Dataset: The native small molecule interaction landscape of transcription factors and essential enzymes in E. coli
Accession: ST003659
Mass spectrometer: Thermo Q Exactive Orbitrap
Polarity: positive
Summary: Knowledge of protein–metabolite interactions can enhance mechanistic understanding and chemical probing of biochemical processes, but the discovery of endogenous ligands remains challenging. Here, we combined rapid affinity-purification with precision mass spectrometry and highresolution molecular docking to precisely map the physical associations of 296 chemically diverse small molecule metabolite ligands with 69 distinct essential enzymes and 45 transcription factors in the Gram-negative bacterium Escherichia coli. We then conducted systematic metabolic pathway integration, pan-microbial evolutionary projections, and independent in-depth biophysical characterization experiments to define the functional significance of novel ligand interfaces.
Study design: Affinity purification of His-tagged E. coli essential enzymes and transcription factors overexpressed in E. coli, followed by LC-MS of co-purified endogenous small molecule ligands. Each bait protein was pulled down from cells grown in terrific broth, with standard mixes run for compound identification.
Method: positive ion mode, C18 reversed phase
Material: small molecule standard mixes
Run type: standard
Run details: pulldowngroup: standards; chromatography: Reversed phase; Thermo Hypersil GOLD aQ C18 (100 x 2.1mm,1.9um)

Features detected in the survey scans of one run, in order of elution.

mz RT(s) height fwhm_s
307.099 302 1.0e5 5
198.104 302 9.9e4 4
293.136 302 9.1e4 5
151.075 302 8.7e4 6
284.185 302 8.3e4 4
177.091 302 7.9e4 11
291.542 302 7.5e4 4
177.164 302 7.5e4 12
343.075 302 6.9e4 4
362.081 302 6.4e4 4
197.117 302 6.3e4 8
265.216 302 5.7e4 155
257.211 302 4.9e4 10
265.143 302 4.7e4 12
315.098 302 4.4e4 26
183.138 302 4.2e4 51
167.107 303 3.0e5 6
399.181 303 2.9e5 6
299.185 303 1.8e5 5
165.091 303 1.5e5 6
385.130 303 1.5e5 5
245.154 303 1.4e5 5
159.080 303 1.2e5 9
219.138 303 1.2e5 8
259.188 303 1.2e5 6
177.127 303 1.2e5 6
170.109 303 1.1e5 9
175.075 303 1.1e5 5
337.256 303 1.0e5 96
165.127 303 9.8e4 6
181.086 303 9.4e4 12
315.193 303 8.9e4 6
183.080 303 8.5e4 11
330.227 303 7.1e4 7
380.128 303 7.1e4 4
297.169 303 6.7e4 4
201.127 303 6.6e4 4
313.236 303 6.6e4 10
323.183 303 6.3e4 8
291.157 303 6.1e4 9
310.237 304 1.6e5 6
222.113 304 8.7e4 140
311.241 304 6.5e4 32
390.165 304 3.8e4 6
281.912 304 3.8e4 38
335.094 305 6.4e4 5
228.269 305 6.0e4 22
253.216 306 1.2e5 51
681.280 306 7.4e4 4
252.196 306 7.1e4 5
288.253 306 7.0e4 11
357.299 306 4.6e4 12
238.063 306 3.9e4 16
309.908 306 3.7e4 42
311.146 306 3.5e4 33
263.200 306 3.1e4 15
355.266 307 1.3e5 78
372.991 307 1.2e5 4
351.251 307 1.1e5 9
319.073 307 1.1e5 4
502.048 307 1.0e5 4
445.073 307 1.0e5 4
273.067 307 8.5e4 4
239.201 307 6.5e4 73
247.227 307 6.3e4 4
256.097 307 5.4e4 36
395.278 307 4.3e4 13
389.137 307 3.4e4 16
243.138 308 1.7e5 5
315.157 308 5.0e4 13
285.290 308 4.1e4 16
291.231 308 3.8e4 56
281.211 308 3.5e4 41
332.121 308 3.4e4 6
387.146 309 2.1e5 5
258.243 309 1.8e5 5
304.248 309 1.2e5 5
323.220 309 8.8e4 7
259.169 309 4.9e4 11
301.238 309 3.5e4 4
287.222 310 1.6e5 7
358.197 310 1.5e5 5
437.225 310 3.8e4 5
240.232 310 3.7e4 5
244.227 310 3.4e4 5
273.206 310 3.2e4 8
416.215 310 2.4e4 14
425.215 311 3.2e5 5
403.233 311 2.7e5 5
282.279 311 2.0e5 10
329.160 311 1.3e5 5
226.159 311 8.2e4 6
235.206 311 7.2e4 61
361.222 311 5.4e4 4
298.274 311 4.7e4 24
291.195 311 3.8e4 57
409.257 311 3.8e4 16
295.929 311 3.6e4 60
280.235 311 3.3e4 16
319.225 312 7.2e4 26
221.190 312 4.8e4 90
335.220 312 4.5e4 57
272.855 312 4.0e4 58
427.118 312 2.8e4 19
738.444 313 9.3e4 4
311.313 313 2.4e4 10
318.301 314 4.1e5 9
287.201 315 1.9e5 5
305.211 315 1.4e5 5
429.262 315 8.2e4 5
407.280 315 6.7e4 9
178.964 315 5.3e4 92
203.180 315 4.9e4 12
214.217 315 4.8e4 4
393.262 315 2.7e4 9
261.185 316 1.0e5 7
395.241 316 4.3e4 23
308.295 316 4.1e4 9
245.226 316 4.0e4 72
301.216 316 3.2e4 20
193.970 316 2.7e4 21
369.301 316 2.5e4 7
263.164 317 3.2e5 5
474.359 317 1.3e5 4
547.228 317 1.3e5 4
562.411 317 1.2e5 4
537.320 317 1.2e5 4
644.302 317 1.1e5 4
177.164 317 1.1e5 5
247.170 317 7.9e4 9
282.884 317 7.5e4 63
217.159 317 7.3e4 5
324.290 317 7.2e4 9
575.267 317 7.0e4 4
313.216 317 6.5e4 5
245.154 317 6.1e4 4
429.337 317 5.5e4 4
555.301 317 5.1e4 4
191.180 317 4.6e4 94
187.148 317 3.5e4 4
347.295 317 3.0e4 21
305.158 317 2.7e4 22
367.247 317 2.5e4 10
327.203 317 2.5e4 8
296.899 317 2.4e4 11
489.229 318 1.1e5 30
298.347 318 8.5e4 11
223.206 318 7.0e4 52
362.927 318 5.0e4 20
158.964 318 4.6e4 21
299.201 318 3.8e4 7
311.221 318 3.8e4 42
273.185 318 3.4e4 10
316.285 318 3.1e4 4
467.875 318 2.7e4 9
258.280 320 2.4e5 10
397.332 320 3.4e4 12
225.222 321 5.7e4 10
325.256 321 3.1e4 16
273.116 322 6.1e4 7
287.131 322 5.2e4 5
393.280 322 2.5e4 10
371.102 323 2.2e5 20
371.327 323 8.5e4 10
268.264 323 5.8e4 9
329.269 323 5.4e4 16
356.070 323 4.2e4 13
281.051 323 3.9e4 14
313.078 323 3.4e4 8
321.241 324 1.7e5 22
311.295 324 1.7e5 8
299.259 324 1.6e5 12
443.242 324 7.1e4 4
421.259 324 5.8e4 4
423.273 324 5.3e4 9
283.226 324 4.2e4 46
383.279 324 3.7e4 26
373.098 324 3.5e4 12
429.090 324 3.0e4 14
401.290 324 2.6e4 8
475.178 324 2.6e4 9
240.233 324 2.5e4 4
183.175 324 2.2e4 13
794.434 325 1.8e5 6
333.278 325 5.1e4 10
256.236 325 2.8e4 9
231.175 325 2.3e4 13
323.257 326 1.1e5 22
361.238 326 6.3e4 6
401.232 326 3.7e4 11
449.326 326 2.6e4 15
225.043 327 2.4e5 7
335.096 327 2.1e5 5
241.038 327 1.4e5 5
239.059 327 1.1e5 7
227.023 327 1.0e5 7
224.063 327 9.4e4 7
399.215 327 7.7e4 5
225.061 327 6.5e4 7
238.078 327 5.9e4 7
239.077 327 5.4e4 5
307.225 327 4.5e4 73
288.160 328 3.4e4 30
269.230 328 3.4e4 34
409.331 328 2.9e4 31
405.264 329 4.0e5 7
251.047 329 2.4e5 5
450.322 329 1.6e5 6
422.291 329 1.3e5 4
507.206 329 9.7e4 14
505.189 329 9.7e4 4
459.273 329 7.9e4 5
452.339 329 7.1e4 13
634.454 329 6.2e4 7
436.306 329 5.7e4 12
546.401 329 5.7e4 7
272.259 329 5.5e4 14
502.375 329 5.5e4 6
590.427 329 5.4e4 6
343.304 329 5.0e4 53
181.050 329 4.2e4 64
379.283 329 3.9e4 24
438.323 329 3.5e4 5
295.153 329 2.9e4 10
228.139 329 2.8e4 13
200.201 329 2.6e4 16
287.152 329 2.6e4 24
293.136 329 2.3e4 10
267.232 331 5.2e4 214
285.279 331 4.8e4 18
678.480 331 4.6e4 4
722.507 331 3.8e4 4
355.320 331 3.1e4 7
365.195 331 2.8e4 4
363.289 332 5.2e4 27
387.322 332 4.0e4 7
433.332 332 2.4e4 13
303.232 333 5.1e4 21
382.284 333 3.4e4 58
350.267 333 3.1e4 4
402.340 333 2.3e4 5
153.128 333 2.2e4 10
467.876 333 2.1e4 11
167.034 334 9.5e4 13
379.320 334 3.9e4 82
283.283 334 3.8e4 9
213.147 334 2.6e4 9
361.311 334 2.3e4 22
205.970 334 2.3e4 5
250.087 335 9.4e4 4
237.185 335 7.8e4 241
232.076 335 7.3e4 4
379.238 335 6.4e4 4
327.254 335 5.0e4 10
363.325 335 3.9e4 64
249.222 335 2.6e4 22
258.243 335 2.5e4 8
285.243 336 2.7e5 8
429.319 336 2.1e5 11
325.236 336 2.0e5 7
473.346 336 1.4e5 12
385.294 336 1.2e5 19
303.253 336 9.6e4 7
380.337 336 8.7e4 13
381.337 336 7.5e4 9
327.202 336 4.8e4 10
605.424 336 3.7e4 4
358.286 336 2.8e4 18
233.190 336 2.3e4 11
556.443 337 4.2e5 12
424.364 337 3.3e5 9
600.469 337 2.9e5 12
644.495 337 1.9e5 12
688.522 337 1.2e5 12
517.372 337 8.2e4 9
407.337 337 7.0e4 14
732.548 337 6.1e4 12
561.398 337 5.8e4 11
343.285 337 5.2e4 67
451.363 337 4.5e4 12
285.225 337 4.3e4 40
357.299 337 3.3e4 10
273.185 337 3.3e4 8
367.265 337 3.2e4 52
639.166 337 3.1e4 7
383.189 337 2.8e4 7
415.255 337 2.6e4 4
299.201 337 2.5e4 8
269.284 337 2.3e4 11
327.272 338 1.7e5 63
393.298 338 1.1e5 10
269.175 338 2.1e4 22
254.248 339 3.9e4 18
349.236 339 2.9e4 22
353.341 339 2.7e4 11
268.155 339 2.6e4 11
411.310 339 2.6e4 8
435.310 339 2.4e4 11
453.860 339 2.3e4 12
428.338 340 1.3e5 6
336.327 340 7.0e4 11
335.294 340 4.1e4 48
283.247 340 3.0e4 31
369.301 340 2.9e4 13
297.242 342 1.3e5 61
275.258 342 1.2e5 7
301.216 342 5.0e4 10
289.253 342 3.4e4 12
393.337 342 3.1e4 13
433.331 342 2.9e4 10
173.133 342 2.5e4 7
341.268 343 1.0e5 16
242.248 343 9.2e4 7
319.285 343 8.4e4 9
352.321 343 3.9e4 5
575.223 343 3.8e4 8
451.341 343 3.2e4 12
201.073 343 2.3e4 4
405.264 344 3.4e5 7
430.914 344 8.1e4 26
497.279 344 7.6e4 15
715.197 344 7.3e4 10
286.274 344 7.3e4 7
419.235 344 6.8e4 13
362.927 344 6.0e4 25
413.290 344 5.8e4 17
364.314 344 2.4e4 11
425.288 345 1.5e5 5
309.242 345 4.6e4 63
298.274 345 3.2e4 8
270.251 345 2.8e4 5
463.341 345 2.8e4 11
263.201 345 2.4e4 22
420.333 346 1.3e5 4
171.138 346 1.0e5 11
403.306 346 7.0e4 74
299.241 346 3.4e4 50
435.346 346 2.8e4 8
737.231 347 2.1e5 5
682.364 347 1.5e5 5
668.349 347 1.0e5 4
695.360 347 7.8e4 4
465.357 347 3.7e4 11
442.302 347 2.8e4 9
371.102 348 3.3e5 6
355.070 348 2.0e5 9
407.314 348 6.1e4 14
373.098 348 4.8e4 4
334.171 348 3.2e4 25
335.183 348 3.0e4 38
257.190 349 5.4e4 13
361.254 349 4.8e4 63
576.375 349 3.5e4 4
261.222 349 3.1e4 45
319.263 349 2.9e4 7
295.152 349 2.6e4 11
280.264 350 2.0e5 14
315.253 350 1.8e5 8
337.235 350 1.2e5 14
332.332 350 1.0e5 17
311.257 350 8.7e4 22
896.480 350 8.6e4 4
365.268 350 6.5e4 13
259.191 350 4.1e4 9
273.206 350 3.3e4 8
437.363 350 3.0e4 18
413.216 350 2.9e4 5
399.309 351 2.9e5 10
355.283 351 2.0e5 12
702.537 351 1.7e5 9
239.149 351 1.5e5 30
531.387 351 1.5e5 11
381.280 351 1.3e5 104
283.176 351 1.0e5 13
746.563 351 1.0e5 9
327.202 351 6.5e4 12
371.228 351 5.4e4 30
158.964 351 4.8e4 9
790.590 351 4.6e4 6
407.352 351 3.5e4 18
282.251 351 3.2e4 45
658.511 352 2.8e5 10
394.353 352 2.3e5 10
377.326 352 1.7e5 13
271.206 352 7.6e4 13
333.300 352 5.5e4 13
339.252 352 5.1e4 29
419.301 352 4.4e4 80
509.405 352 4.2e4 8
415.254 352 4.1e4 9
405.285 352 3.6e4 43
219.211 352 3.5e4 57
349.273 352 3.2e4 21
339.289 352 2.9e4 55
487.361 354 3.0e5 11
421.353 354 1.3e5 13
575.413 354 1.0e5 10
403.248 354 8.9e4 9
789.720 354 7.4e4 4
350.327 354 6.7e4 9
